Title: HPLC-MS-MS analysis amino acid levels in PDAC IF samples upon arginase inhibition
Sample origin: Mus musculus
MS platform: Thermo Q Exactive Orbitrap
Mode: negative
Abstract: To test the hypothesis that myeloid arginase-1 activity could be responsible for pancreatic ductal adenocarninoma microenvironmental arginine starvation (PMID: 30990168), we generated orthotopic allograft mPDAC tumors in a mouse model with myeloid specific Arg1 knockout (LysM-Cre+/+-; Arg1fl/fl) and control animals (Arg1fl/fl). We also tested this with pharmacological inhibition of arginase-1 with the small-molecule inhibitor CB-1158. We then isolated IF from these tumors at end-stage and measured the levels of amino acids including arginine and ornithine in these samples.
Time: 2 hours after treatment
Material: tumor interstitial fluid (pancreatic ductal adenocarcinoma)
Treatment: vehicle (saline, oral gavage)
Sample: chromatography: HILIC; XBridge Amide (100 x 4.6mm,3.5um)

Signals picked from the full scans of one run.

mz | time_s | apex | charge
88.6343 | 868 | 5.2e4 | -
141.0116 | 868 | 5.2e4 | -
119.0306 | 868 | 4.2e4 | -
140.2399 | 868 | 2.2e4 | -
60.0197 | 871 | 3.1e4 | -
75.0089 | 873 | 4.5e5 | -
61.0202 | 873 | 3.4e4 | -
101.0244 | 874 | 7.4e5 | -
125.9002 | 874 | 8.8e4 | -
119.0309 | 876 | 4.5e4 | -
89.0220 | 879 | 1.4e5 | -
268.7789 | 879 | 7.6e4 | -
313.9311 | 879 | 4.5e4 | -
371.0064 | 879 | 2.6e4 | -
182.8372 | 879 | 1.8e4 | -
293.0286 | 881 | 2.5e5 | 1
236.9529 | 881 | 1.2e5 | -
237.9524 | 881 | 1.8e4 | -
119.0172 | 882 | 6.7e5 | -
61.0202 | 882 | 3.7e4 | -
88.6349 | 884 | 5.0e4 | -
126.9051 | 885 | 3.8e5 | -
89.0273 | 885 | 1.2e5 | -
295.0256 | 885 | 9.9e4 | -
180.8404 | 885 | 8.4e4 | -
320.0478 | 885 | 6.6e4 | -
272.8833 | 885 | 4.8e4 | -
142.9985 | 885 | 2.4e4 | -
279.9969 | 885 | 2.3e4 | -
279.0000 | 885 | 2.2e4 | -
252.9785 | 887 | 4.1e5 | -
278.0006 | 887 | 1.7e5 | -
328.9592 | 887 | 1.1e5 | 1
178.8402 | 887 | 5.8e4 | -
88.6341 | 887 | 4.9e4 | -
156.9855 | 887 | 2.6e4 | -
61.9900 | 887 | 2.2e4 | -
124.0405 | 888 | 4.7e5 | -
73.0296 | 888 | 3.8e5 | -
355.9783 | 888 | 3.0e4 | -
314.9306 | 888 | 1.7e4 | -
88.8497 | 890 | 4.5e4 | -
89.1996 | 890 | 4.0e4 | -
130.0925 | 891 | 1.9e4 | -
89.0026 | 893 | 4.8e4 | -
